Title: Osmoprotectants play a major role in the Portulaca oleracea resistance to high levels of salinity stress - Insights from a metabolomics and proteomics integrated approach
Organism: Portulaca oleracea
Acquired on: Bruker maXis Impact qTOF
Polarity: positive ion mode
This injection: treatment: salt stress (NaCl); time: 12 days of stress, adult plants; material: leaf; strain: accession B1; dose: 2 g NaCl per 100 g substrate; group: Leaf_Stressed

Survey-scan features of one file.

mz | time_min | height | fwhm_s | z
437.361 | 2.62 | 2.0e3 | 5 | -
284.958 | 2.62 | 1.1e3 | 18 | -
811.535 | 2.62 | 9.3e2 | 6 | -
926.164 | 2.62 | 8.1e2 | 4 | -
979.575 | 2.62 | 2.3e3 | 7 | 1
424.897 | 2.62 | 1.0e3 | 4 | -
592.420 | 2.63 | 1.3e3 | 3 | -
457.260 | 2.63 | 1.2e3 | 16 | -
351.268 | 2.63 | 9.2e2 | 5 | -
810.080 | 2.64 | 1.0e3 | 15 | 2
700.844 | 2.64 | 1.0e3 | 4 | -
452.395 | 2.64 | 9.8e2 | 4 | -
453.336 | 2.64 | 9.4e2 | 5 | -
759.221 | 2.65 | 9.8e2 | 7 | -
485.303 | 2.66 | 2.1e3 | 12 | 1
476.366 | 2.66 | 2.0e3 | 9 | -
285.279 | 2.66 | 1.9e3 | 7 | -
362.927 | 2.66 | 1.1e3 | 7 | -
310.913 | 2.66 | 8.5e2 | 15 | -
304.896 | 2.67 | 9.3e2 | 14 | -
592.457 | 2.67 | 2.1e3 | 8 | 1
859.531 | 2.67 | 1.1e3 | 6 | -
981.581 | 2.67 | 8.6e2 | 8 | -
587.420 | 2.68 | 1.4e3 | 8 | -
567.420 | 2.68 | 1.0e3 | 5 | -
502.341 | 2.68 | 8.8e2 | 7 | -
388.255 | 2.68 | 8.6e2 | 10 | -
599.444 | 2.69 | 1.7e3 | 8 | -
477.369 | 2.69 | 1.1e3 | 6 | -
581.461 | 2.70 | 2.0e3 | 7 | -
769.566 | 2.70 | 1.0e3 | 8 | -
855.579 | 2.70 | 9.8e2 | 6 | -
681.495 | 2.70 | 8.2e2 | 7 | -
837.550 | 2.71 | 1.8e3 | 8 | -
789.492 | 2.71 | 1.4e3 | 7 | -
340.358 | 2.71 | 1.2e3 | 6 | -
523.865 | 2.72 | 1.4e3 | 14 | 1
385.375 | 2.72 | 8.1e2 | 5 | -
782.471 | 2.72 | 1.9e3 | 6 | 1
939.512 | 2.72 | 1.9e3 | 7 | -
854.577 | 2.72 | 1.8e3 | 7 | -
600.451 | 2.72 | 9.8e2 | 9 | -
526.431 | 2.72 | 9.1e2 | 8 | -
805.546 | 2.73 | 9.6e2 | 5 | -
781.060 | 2.73 | 9.5e2 | 11 | -
695.462 | 2.74 | 1.4e3 | 9 | -
509.849 | 2.74 | 1.3e3 | 159 | -
820.515 | 2.74 | 1.1e3 | 11 | -
356.909 | 2.74 | 9.6e2 | 17 | -
486.363 | 2.74 | 9.2e2 | 13 | -
331.924 | 2.74 | 8.5e2 | 7 | -
587.358 | 2.74 | 8.4e2 | 4 | -
333.263 | 2.74 | 8.2e2 | 3 | -
781.260 | 2.75 | 1.3e3 | 7 | -
835.469 | 2.75 | 1.2e3 | 5 | -
780.850 | 2.75 | 1.1e3 | 6 | -
1215.746 | 2.75 | 1.1e3 | 6 | 1
864.587 | 2.75 | 1.0e3 | 7 | -
759.220 | 2.75 | 9.3e2 | 9 | -
940.516 | 2.76 | 8.8e2 | 4 | -
819.513 | 2.77 | 2.0e3 | 10 | -
366.374 | 2.77 | 1.6e3 | 6 | -
673.481 | 2.77 | 8.9e2 | 7 | -
607.291 | 2.77 | 1.5e3 | 8 | -
786.524 | 2.77 | 1.1e3 | 3 | -
371.228 | 2.77 | 1.1e3 | 12 | -
762.552 | 2.78 | 9.9e2 | 7 | -
784.567 | 2.79 | 2.1e3 | 8 | -
522.598 | 2.81 | 1.4e3 | 11 | -
583.416 | 2.81 | 1.0e3 | 6 | -
966.436 | 2.81 | 9.1e2 | 6 | -
935.506 | 2.82 | 1.8e3 | 7 | -
793.499 | 2.82 | 1.4e3 | 6 | -
339.346 | 2.82 | 1.0e3 | 45 | -
721.478 | 2.82 | 9.3e2 | 12 | -
941.463 | 2.82 | 8.4e2 | 4 | -
883.487 | 2.83 | 9.2e2 | 3 | -
577.447 | 2.84 | 1.8e3 | 9 | 1
377.285 | 2.84 | 1.2e3 | 8 | -
335.258 | 2.85 | 1.7e3 | 8 | -
936.509 | 2.85 | 1.2e3 | 7 | -
1571.125 | 2.85 | 9.3e2 | 3 | -
771.515 | 2.86 | 2.2e3 | 7 | 1
861.501 | 2.86 | 1.2e3 | 6 | -
1345.927 | 2.86 | 1.1e3 | 7 | 1
929.483 | 2.86 | 9.3e2 | 3 | -
952.603 | 2.86 | 9.2e2 | 4 | -
313.277 | 2.86 | 8.8e2 | 2 | -
925.662 | 2.86 | 8.6e2 | 10 | -
1592.048 | 2.86 | 8.3e2 | 4 | 1
337.274 | 2.87 | 1.9e3 | 6 | -
597.487 | 2.87 | 1.6e3 | 7 | 1
919.484 | 2.87 | 1.3e3 | 6 | -
601.518 | 2.87 | 1.2e3 | 6 | -
947.648 | 2.87 | 9.0e2 | 5 | -
308.193 | 2.87 | 9.2e2 | 5 | -
951.601 | 2.88 | 1.3e3 | 10 | -
838.600 | 2.88 | 9.5e2 | 19 | -
476.458 | 2.88 | 8.9e2 | 6 | -
880.589 | 2.89 | 1.4e3 | 8 | 1
